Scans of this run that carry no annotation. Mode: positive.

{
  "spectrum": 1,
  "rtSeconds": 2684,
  "ms2": [[703.66,45],[706.75,726],[707.55,270],[707.96,259],[708.39,81],[708.70,62],[708.96,61],[732.77,999],[733.60,432],[733.88,437],[734.64,111],[734.96,93],[758.18,180],[758.82,199],[759.60,91],[759.84,86],[760.09,65],[760.97,33],[782.53,242],[782.91,260],[783.39,120],[783.82,122],[784.40,44],[784.63,36],[808.11,43],[808.53,132],[808.92,147],[809.50,61],[809.70,51],[809.90,71],[810.09,45]]
}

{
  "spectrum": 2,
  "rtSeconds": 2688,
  "ms2": [[703.47,58],[703.94,84],[704.49,36],[704.79,35],[706.75,533],[707.40,189],[707.77,237],[708.60,50],[708.83,63],[732.78,999],[733.55,452],[733.87,471],[734.82,106],[758.59,287],[759.03,294],[759.72,135],[760.74,32],[782.79,299],[783.55,138],[783.91,130],[784.50,32],[784.78,34],[808.64,170],[809.03,170],[809.55,83],[809.79,79],[810.04,69]]
}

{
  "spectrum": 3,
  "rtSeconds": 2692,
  "ms2": [[703.59,167],[704.00,147],[704.50,62],[704.78,64],[705.14,40],[706.74,316],[707.65,129],[707.99,105],[708.53,35],[732.75,999],[733.68,425],[734.77,113],[758.83,363],[759.73,168],[760.57,49],[760.99,40],[782.75,247],[783.50,118],[783.86,116],[784.46,44],[808.76,178],[809.29,99],[809.60,88],[810.00,73]]
}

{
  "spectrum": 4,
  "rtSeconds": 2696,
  "ms2": [[703.52,254],[703.92,319],[704.39,113],[704.66,127],[704.94,122],[705.29,47],[705.61,31],[706.00,66],[706.72,218],[707.51,104],[707.81,99],[732.75,999],[733.78,445],[734.91,91],[758.81,455],[759.75,219],[760.75,53],[760.98,44],[781.97,36],[782.78,236],[783.56,101],[783.88,99],[784.55,33],[807.95,35],[808.80,235],[809.45,101],[809.83,106],[810.39,41],[810.91,37],[834.62,31]]
}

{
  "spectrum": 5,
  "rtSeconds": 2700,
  "ms2": [[703.76,561],[704.40,226],[704.79,226],[705.70,54],[705.91,57],[706.67,173],[707.61,58],[707.96,65],[732.78,999],[733.56,377],[733.88,414],[734.44,111],[734.85,84],[758.59,553],[759.00,558],[759.60,233],[759.82,290],[760.55,74],[760.86,66],[782.27,94],[782.68,184],[783.10,183],[783.75,83],[784.03,71],[784.60,30],[808.79,256],[809.60,106],[809.92,119],[810.56,35],[810.84,32],[834.57,36],[834.93,37]]
}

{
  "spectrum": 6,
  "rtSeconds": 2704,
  "ms2": [[703.76,974],[704.46,417],[704.82,468],[705.54,106],[705.80,93],[706.05,81],[706.37,105],[706.81,149],[707.61,51],[707.71,55],[732.76,999],[733.70,411],[734.59,109],[734.93,81],[758.63,743],[759.00,765],[759.73,373],[760.75,88],[782.12,36],[782.69,169],[783.12,135],[783.39,73],[783.60,80],[783.85,84],[784.14,50],[807.91,43],[808.54,244],[808.80,267],[809.06,249],[809.40,140],[809.76,250],[810.39,39],[834.67,64],[834.99,54],[835.49,36],[835.70,36]]
}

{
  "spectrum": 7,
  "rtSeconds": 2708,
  "ms2": [[703.79,999],[704.50,461],[704.70,452],[704.96,467],[705.32,192],[705.84,106],[706.20,65],[706.46,71],[706.87,94],[707.40,34],[707.76,42],[732.53,744],[732.91,791],[733.72,349],[734.55,90],[734.91,88],[758.75,657],[759.45,259],[759.83,299],[760.81,64],[782.50,86],[782.84,94],[783.09,66],[783.35,40],[783.65,43],[783.90,48],[808.77,192],[809.56,95],[809.96,97],[834.32,34],[834.43,39],[834.76,55],[834.99,61],[835.34,31],[835.73,34]]
}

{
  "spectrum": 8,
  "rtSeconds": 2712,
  "ms2": [[703.78,999],[704.70,408],[705.06,329],[705.69,107],[705.89,87],[706.09,59],[706.68,64],[732.54,625],[732.90,675],[733.50,250],[733.82,255],[734.69,68],[735.03,51],[758.79,476],[759.40,235],[759.60,225],[759.90,209],[760.90,48],[782.68,54],[783.10,52],[783.60,32],[808.59,124],[808.93,133],[809.24,75],[809.75,68],[834.46,37],[834.72,46],[835.00,43]]
}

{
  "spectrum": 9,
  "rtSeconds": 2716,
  "ms2": [[703.76,999],[704.40,406],[704.65,425],[704.96,409],[705.91,100],[706.46,54],[706.86,68],[732.75,801],[733.77,347],[734.77,82],[758.59,488],[758.97,494],[759.45,219],[759.83,252],[760.49,58],[760.83,66],[782.81,54],[808.13,40],[808.63,96],[808.89,105],[809.18,77],[809.71,62],[810.05,39],[834.40,34],[834.70,51],[835.05,41]]
}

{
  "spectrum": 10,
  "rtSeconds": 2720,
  "ms2": [[703.44,752],[703.90,918],[704.50,400],[704.83,403],[705.39,130],[705.67,95],[706.07,64],[706.42,44],[706.68,67],[732.75,999],[733.40,406],[733.66,445],[733.96,391],[734.59,112],[734.95,82],[735.29,34],[758.82,585],[759.60,269],[759.97,257],[760.48,66],[760.84,81],[761.22,32],[782.60,41],[782.90,43],[783.74,31],[808.40,55],[808.61,72],[808.84,70],[809.13,58],[809.40,41],[809.60,49],[809.84,52],[834.48,34],[834.70,37],[834.90,38],[835.09,49]]
}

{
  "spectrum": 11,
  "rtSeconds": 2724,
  "ms2": [[703.77,634],[704.40,261],[704.60,281],[704.92,280],[705.80,55],[705.98,54],[706.19,33],[706.79,61],[732.75,999],[733.30,401],[733.73,419],[734.64,108],[734.89,99],[735.09,57],[758.79,587],[759.60,222],[759.92,237],[760.58,58],[760.98,47],[782.95,31],[784.58,31],[784.84,51],[790.75,40],[808.31,31],[808.73,75],[809.02,54],[809.24,31],[809.75,34],[834.82,33]]
}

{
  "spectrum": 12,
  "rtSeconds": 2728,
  "ms2": [[703.80,419],[704.73,213],[705.68,43],[706.07,41],[732.72,999],[733.40,337],[733.60,429],[733.87,399],[734.64,105],[735.28,30],[758.53,503],[758.91,564],[759.51,261],[759.88,247],[760.22,130],[760.54,64],[760.80,52],[761.02,50],[784.42,30],[784.71,59],[785.02,43],[808.76,55],[809.10,31]]
}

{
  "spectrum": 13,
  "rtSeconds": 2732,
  "ms2": [[702.91,34],[703.53,255],[703.92,322],[704.50,127],[704.88,141],[705.33,52],[705.79,45],[732.72,999],[733.50,419],[733.87,401],[734.69,101],[735.02,72],[758.80,575],[759.65,279],[760.03,215],[760.75,79],[784.72,82],[785.08,59],[785.35,31],[785.64,33],[785.89,37]]
}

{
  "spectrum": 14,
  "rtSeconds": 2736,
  "ms2": [[703.54,196],[703.84,215],[704.13,158],[704.40,100],[704.79,108],[732.74,999],[733.56,437],[733.96,414],[734.88,104],[758.79,654],[759.83,290],[760.80,65],[761.06,51],[784.40,76],[784.70,106],[785.05,91],[785.58,49],[785.96,43],[808.92,38]]
}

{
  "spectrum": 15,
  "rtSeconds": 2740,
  "ms2": [[702.95,37],[703.65,213],[704.05,178],[704.41,86],[704.65,95],[704.92,94],[705.31,35],[732.54,966],[732.98,999],[733.55,455],[733.91,443],[734.72,116],[758.79,847],[759.56,378],[759.74,406],[760.58,110],[760.90,90],[761.12,68],[784.08,64],[784.40,136],[784.61,178],[784.80,178],[785.07,206],[785.59,73],[785.95,77]]
}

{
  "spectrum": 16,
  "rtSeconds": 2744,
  "ms2": [[703.07,49],[703.47,133],[703.75,153],[704.06,139],[704.72,65],[732.76,999],[733.40,365],[733.73,424],[734.11,263],[734.73,102],[735.16,47],[735.40,35],[758.76,859],[759.45,353],[759.70,385],[759.89,369],[760.16,228],[760.98,80],[761.59,31],[783.95,45],[784.76,251],[785.19,153],[785.45,139],[785.84,110],[786.28,39],[786.92,31],[808.87,31]]
}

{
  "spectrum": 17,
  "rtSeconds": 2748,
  "ms2": [[703.52,131],[703.92,157],[704.56,81],[704.87,65],[705.16,44],[705.50,31],[705.87,31],[732.60,999],[733.00,936],[733.50,408],[733.79,455],[734.60,89],[734.87,97],[735.79,31],[758.62,957],[759.00,910],[759.65,421],[759.99,379],[760.49,120],[760.70,94],[760.94,86],[761.29,34],[784.04,89],[784.74,384],[785.30,133],[785.51,165],[785.69,178],[786.00,128],[786.54,47],[786.76,55],[787.01,31],[808.80,34],[809.07,31]]
}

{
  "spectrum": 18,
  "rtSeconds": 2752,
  "ms2": [[703.48,117],[703.83,167],[704.15,92],[704.48,85],[704.80,82],[705.16,39],[706.62,32],[720.64,39],[721.07,39],[732.79,832],[733.66,395],[734.00,302],[734.33,121],[734.61,92],[734.85,103],[758.76,999],[759.30,498],[759.50,423],[759.70,466],[759.96,455],[760.60,128],[760.87,121],[784.44,356],[784.70,412],[784.99,434],[785.50,195],[785.79,274],[786.16,146],[786.67,64],[786.97,53],[792.67,32],[808.68,43],[808.74,50],[809.19,36],[809.54,32],[834.97,32]]
}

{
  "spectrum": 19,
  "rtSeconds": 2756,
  "ms2": [[703.42,114],[703.81,158],[704.20,66],[704.38,61],[704.74,75],[705.16,39],[721.03,48],[732.62,872],[733.00,793],[733.44,350],[733.80,324],[734.46,105],[734.73,88],[734.90,61],[735.20,44],[758.80,999],[759.74,491],[760.44,118],[760.85,101],[761.30,61],[784.04,123],[784.47,408],[784.80,539],[785.16,381],[785.50,215],[785.76,241],[785.99,223],[786.31,118],[786.70,44],[786.96,53],[792.78,44],[793.43,44],[808.64,39],[808.94,48],[818.85,57],[834.84,39]]
}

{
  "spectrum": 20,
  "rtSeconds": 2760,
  "ms2": [[703.52,160],[703.84,160],[704.08,112],[704.56,77],[704.85,77],[705.09,59],[706.90,59],[720.97,83],[731.74,59],[732.11,260],[732.44,579],[732.88,745],[733.70,402],[734.30,118],[734.49,77],[734.75,95],[758.34,591],[758.86,999],[759.79,485],[760.60,106],[760.83,183],[784.08,195],[784.48,508],[784.84,792],[785.30,408],[785.91,278],[786.83,100],[792.70,154],[792.90,154],[793.73,71],[808.52,53],[808.72,83],[809.23,71],[810.04,59],[818.61,65],[818.76,89]]
}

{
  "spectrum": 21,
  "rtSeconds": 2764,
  "ms2": [[703.24,104],[703.79,194],[704.60,127],[704.88,97],[732.76,723],[733.51,313],[733.79,350],[734.03,224],[734.89,119],[758.00,186],[758.22,395],[758.59,842],[758.98,999],[759.45,537],[759.78,470],[760.08,253],[760.34,209],[760.56,164],[760.85,104],[761.11,97],[783.92,134],[784.16,231],[784.50,522],[784.70,604],[784.95,537],[785.30,239],[785.56,350],[785.92,343],[786.54,104],[786.69,97],[792.74,164],[793.03,171],[808.56,127],[808.88,134],[818.59,97],[818.82,134]]
}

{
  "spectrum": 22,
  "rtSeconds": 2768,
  "ms2": [[703.44,149],[703.71,149],[703.96,202],[704.41,105],[704.81,123],[731.90,105],[732.77,736],[733.79,342],[758.28,508],[758.51,876],[758.71,999],[758.97,973],[759.52,430],[759.64,438],[760.16,289],[760.72,140],[760.99,105],[784.00,131],[784.47,447],[784.80,692],[785.10,639],[785.40,263],[785.61,280],[785.85,350],[786.09,289],[786.60,166],[792.49,175],[792.71,324],[792.93,315],[793.35,149],[793.82,105],[808.50,105],[808.85,193],[818.55,202],[818.95,166],[819.25,114]]
}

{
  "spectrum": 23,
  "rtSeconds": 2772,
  "ms2": [[703.51,148],[703.69,204],[703.90,130],[704.13,139],[704.49,130],[716.50,111],[732.04,176],[732.40,453],[732.79,537],[733.45,278],[733.82,278],[734.57,120],[758.53,796],[758.85,999],[759.08,721],[759.58,398],[759.93,426],[760.15,204],[760.67,130],[784.11,120],[784.78,629],[785.34,287],[785.65,268],[785.94,287],[786.20,231],[792.60,213],[792.99,333],[793.65,166],[793.92,120],[808.51,139],[808.86,222],[809.22,176],[809.75,148],[818.61,268],[818.91,185],[819.27,166]]
}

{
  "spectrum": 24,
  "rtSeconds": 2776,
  "ms2": [[703.58,221],[703.84,186],[704.61,151],[732.05,163],[732.48,534],[732.79,767],[733.09,383],[733.40,302],[733.79,302],[758.07,395],[758.80,999],[759.40,360],[759.70,558],[760.03,407],[784.16,186],[784.77,674],[785.31,488],[785.65,279],[785.90,279],[792.17,186],[792.42,221],[792.57,407],[792.92,418],[793.39,221],[793.70,186],[793.94,163],[808.38,151],[808.62,197],[808.89,325],[809.28,186],[818.51,209],[818.76,325],[818.99,232],[819.16,197],[819.63,186],[819.90,151]]
}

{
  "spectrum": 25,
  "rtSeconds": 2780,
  "ms2": [[703.77,230],[704.06,138],[704.74,126],[704.87,138],[716.87,126],[732.01,195],[732.59,597],[732.97,643],[733.54,230],[733.92,241],[758.79,999],[759.62,413],[759.99,402],[760.78,126],[784.58,505],[784.80,597],[785.06,643],[785.62,253],[785.92,344],[786.64,126],[792.21,115],[792.62,356],[793.01,356],[793.45,276],[793.72,241],[794.09,126],[808.35,138],[808.50,172],[808.71,253],[808.90,321],[809.84,161],[818.48,230],[818.81,184],[819.01,218],[819.36,149],[819.86,126]]
}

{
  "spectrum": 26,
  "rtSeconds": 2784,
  "ms2": [[703.80,235],[732.02,247],[732.20,270],[732.57,705],[732.79,764],[733.02,611],[733.30,282],[733.50,341],[733.73,294],[734.01,259],[758.62,905],[758.97,999],[759.46,306],[759.80,435],[760.09,306],[760.43,223],[784.47,400],[784.76,764],[785.00,505],[785.19,576],[785.49,306],[785.75,259],[785.96,247],[786.21,188],[792.55,223],[792.76,259],[792.98,317],[793.29,294],[793.67,200],[794.00,188],[808.50,200],[808.75,235],[808.99,259],[818.40,188],[818.84,200],[834.80,212]]
}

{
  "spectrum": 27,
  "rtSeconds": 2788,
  "ms2": [[703.83,134],[731.91,146],[732.22,292],[732.41,414],[732.80,816],[733.33,353],[733.66,268],[733.89,256],[734.06,244],[746.70,134],[747.66,122],[758.13,280],[758.52,670],[758.63,889],[758.95,999],[759.29,366],[759.55,451],[759.91,414],[760.31,158],[760.69,122],[784.02,122],[784.78,634],[785.50,280],[785.86,329],[786.21,231],[786.70,158],[792.44,183],[792.55,207],[792.82,280],[793.26,256],[808.46,146],[808.80,256],[810.60,244],[810.84,171],[818.54,134],[819.07,134]]
}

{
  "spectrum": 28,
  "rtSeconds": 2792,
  "ms2": [[703.63,200],[703.80,160],[732.38,626],[732.66,826],[732.97,919],[733.40,360],[733.66,413],[733.95,546],[746.43,160],[746.74,213],[747.22,146],[758.00,173],[758.57,999],[758.89,959],[759.30,426],[759.50,413],[759.75,480],[759.99,426],[760.81,160],[766.62,253],[766.95,173],[767.19,160],[784.24,373],[784.47,546],[784.72,839],[785.00,879],[785.89,293],[792.62,280],[792.95,293],[793.19,226],[793.88,160],[808.84,186],[810.61,173],[810.81,200],[811.06,213],[818.53,160]]
}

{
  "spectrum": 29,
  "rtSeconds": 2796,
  "ms2": [[720.66,194],[731.95,208],[732.17,291],[732.51,749],[732.75,999],[733.07,736],[733.40,402],[733.60,361],[733.88,472],[746.55,222],[746.71,305],[746.90,333],[747.19,194],[758.67,846],[759.00,805],[759.34,402],[759.75,430],[760.13,278],[760.60,194],[766.34,194],[766.84,333],[767.63,180],[784.17,333],[784.57,777],[784.89,943],[785.18,652],[785.40,375],[785.74,389],[786.09,402],[792.35,194],[792.74,347],[793.13,264],[793.39,236],[810.64,222],[810.81,305],[811.00,389]]
}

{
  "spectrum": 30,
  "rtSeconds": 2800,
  "ms2": [[720.61,310],[720.74,338],[721.22,203],[732.14,270],[732.35,486],[732.52,797],[732.88,918],[733.40,270],[733.69,446],[734.07,283],[746.20,203],[746.76,500],[747.94,270],[758.38,567],[758.81,878],[759.41,297],[759.58,486],[759.93,364],[766.27,203],[766.57,364],[766.80,378],[767.04,310],[767.60,216],[784.31,351],[784.84,999],[785.45,351],[785.70,405],[785.99,378],[786.26,270],[792.46,405],[792.82,405],[793.23,203],[810.40,310],[810.84,486],[811.29,230],[811.74,230]]
}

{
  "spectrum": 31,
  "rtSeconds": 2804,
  "ms2": [[716.75,223],[720.46,408],[720.87,421],[732.74,802],[733.19,381],[733.58,302],[733.99,210],[746.09,210],[746.48,460],[746.76,579],[747.04,657],[747.56,302],[747.86,289],[758.21,355],[758.61,749],[758.92,828],[759.43,315],[759.71,368],[759.97,289],[766.41,263],[766.67,381],[767.01,447],[772.76,263],[784.07,263],[784.84,999],[785.95,460],[792.51,237],[792.85,394],[793.14,276],[793.84,237],[810.36,289],[810.68,526],[810.89,500],[811.09,408],[811.28,250],[811.80,223]]
}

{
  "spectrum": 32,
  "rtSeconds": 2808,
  "ms2": [[705.46,283],[716.73,283],[720.67,742],[721.06,567],[721.96,283],[732.42,472],[732.79,580],[733.22,297],[746.31,432],[746.60,972],[746.79,985],[747.50,446],[747.79,554],[748.17,297],[758.20,310],[758.63,770],[758.95,851],[759.34,297],[759.60,297],[759.80,364],[759.97,324],[766.52,324],[766.90,391],[772.68,405],[772.94,391],[784.38,500],[784.59,904],[785.02,999],[785.78,446],[792.42,338],[792.66,446],[792.96,472],[793.57,297],[810.51,540],[810.70,554],[810.98,500]]
}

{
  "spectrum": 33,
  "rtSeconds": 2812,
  "ms2": [[705.61,287],[705.82,276],[706.10,333],[706.73,287],[720.77,781],[721.19,333],[721.45,241],[721.74,287],[732.61,276],[732.80,368],[733.03,264],[746.12,321],[746.31,482],[746.63,999],[746.98,930],[747.60,459],[748.15,287],[758.40,287],[758.58,459],[758.99,436],[759.85,264],[766.77,310],[772.63,379],[772.95,379],[784.51,586],[784.72,735],[784.81,964],[785.13,551],[785.41,287],[785.71,356],[792.67,356],[793.03,402],[793.63,287],[810.69,539],[811.02,517],[811.70,253]]
}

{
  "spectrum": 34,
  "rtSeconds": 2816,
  "ms2": [[705.46,217],[705.71,254],[705.88,311],[706.10,236],[706.51,170],[718.60,207],[718.94,170],[720.38,245],[720.57,462],[720.91,424],[732.65,236],[732.85,226],[733.06,189],[746.44,726],[746.71,895],[747.05,999],[747.85,377],[758.29,207],[758.63,320],[759.01,358],[759.86,198],[772.53,339],[772.96,415],[773.40,217],[773.93,245],[784.62,452],[784.94,556],[785.22,415],[785.49,217],[785.81,311],[792.72,264],[793.12,283],[810.50,311],[810.75,462],[811.01,434],[811.30,207]]
}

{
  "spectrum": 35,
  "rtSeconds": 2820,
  "ms2": [[705.48,318],[705.70,318],[705.94,439],[706.19,243],[706.43,205],[706.83,196],[718.64,233],[719.03,215],[720.08,196],[720.38,224],[720.66,364],[720.97,373],[721.57,205],[746.12,308],[746.27,458],[746.82,999],[747.50,373],[747.70,401],[747.95,495],[758.59,308],[759.00,318],[759.82,224],[772.42,280],[772.66,476],[772.94,514],[773.23,280],[773.49,233],[784.62,476],[784.71,495],[785.09,439],[785.56,233],[785.88,196],[792.88,243],[810.43,205],[810.76,345],[811.06,327]]
}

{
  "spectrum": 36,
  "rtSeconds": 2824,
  "ms2": [[692.58,242],[692.79,212],[705.10,222],[705.48,293],[705.77,535],[706.04,394],[718.65,343],[718.86,394],[720.24,202],[720.47,293],[720.82,383],[746.38,737],[746.68,999],[747.08,767],[747.34,444],[747.65,363],[747.90,353],[748.08,293],[758.65,323],[758.80,333],[758.99,282],[772.31,313],[772.77,605],[773.22,383],[773.54,202],[773.84,282],[774.00,404],[784.21,202],[784.42,262],[784.84,434],[785.48,272],[792.99,202],[810.71,282],[810.99,313],[811.28,212],[811.82,212]]
}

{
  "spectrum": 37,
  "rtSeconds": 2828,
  "ms2": [[692.34,371],[692.56,400],[692.79,414],[693.03,357],[705.44,457],[705.61,500],[705.79,614],[706.00,457],[706.22,457],[718.22,357],[718.74,885],[719.61,357],[719.90,314],[720.64,428],[720.79,371],[746.18,371],[746.42,742],[746.71,999],[747.07,885],[747.44,514],[747.71,457],[747.93,571],[758.71,328],[758.94,400],[772.56,799],[772.88,728],[773.23,514],[773.61,428],[773.98,557],[784.52,428],[784.88,628],[785.80,328],[794.93,371],[810.75,385],[810.90,414],[811.16,371]]
}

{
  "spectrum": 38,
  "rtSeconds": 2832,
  "ms2": [[692.41,440],[692.74,654],[693.57,250],[693.83,238],[705.42,250],[705.75,452],[706.15,285],[718.17,428],[718.57,761],[718.93,999],[719.55,297],[719.66,392],[719.99,333],[720.29,238],[720.65,238],[720.98,285],[746.05,238],[746.21,250],[746.81,773],[747.51,345],[747.70,297],[747.95,274],[758.61,297],[758.90,297],[768.80,238],[772.61,595],[773.00,511],[773.46,226],[773.68,238],[784.33,345],[784.84,511],[794.71,321],[795.07,380],[796.00,250],[810.66,262],[810.90,321]]
}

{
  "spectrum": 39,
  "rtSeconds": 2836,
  "ms2": [[692.20,289],[692.77,677],[693.42,244],[693.72,289],[693.84,300],[705.46,289],[705.70,266],[705.94,255],[718.63,999],[718.93,988],[719.34,422],[719.59,333],[719.93,389],[720.34,222],[720.66,222],[720.98,233],[746.37,477],[746.79,611],[747.52,266],[747.77,266],[768.66,455],[768.99,355],[769.26,233],[769.88,278],[772.37,266],[772.95,488],[773.64,278],[784.54,278],[784.93,311],[794.37,311],[794.66,411],[794.98,433],[795.45,300],[795.79,333],[810.67,222],[810.92,289]]
}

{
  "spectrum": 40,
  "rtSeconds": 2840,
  "ms2": [[692.34,388],[692.66,766],[692.97,525],[693.40,284],[693.66,233],[693.89,241],[716.80,207],[717.66,181],[718.07,327],[718.45,732],[718.75,999],[718.99,844],[719.23,500],[719.61,379],[719.89,439],[720.12,241],[720.89,190],[744.60,250],[744.88,233],[745.67,207],[746.74,310],[747.76,172],[768.58,525],[768.98,542],[769.41,181],[769.75,319],[772.46,233],[772.79,293],[773.12,215],[784.63,181],[784.90,215],[785.09,190],[794.20,181],[794.82,577],[795.65,241],[795.92,267]]
}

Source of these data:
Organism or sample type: Mus musculus
Acquired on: ABI Sciex 4000 QTrap
Study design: Lipidomics of fibroblasts defective in peroxisome division factors (DLP1, NME3, Pex11β) compared with controls. Mouse embryonic fibroblasts from Drp1- and Pex11β-knockout mice are compared with wild type. Phospholipid composition was measured by targeted LC-MS/MS.
Run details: method: reversed phase, PC detection; material: cultured mouse embryonic fibroblasts; chromatography: Reversed phase; Aquity BEH C18 (150 × 1.0 mm, 1.7 μm)
Data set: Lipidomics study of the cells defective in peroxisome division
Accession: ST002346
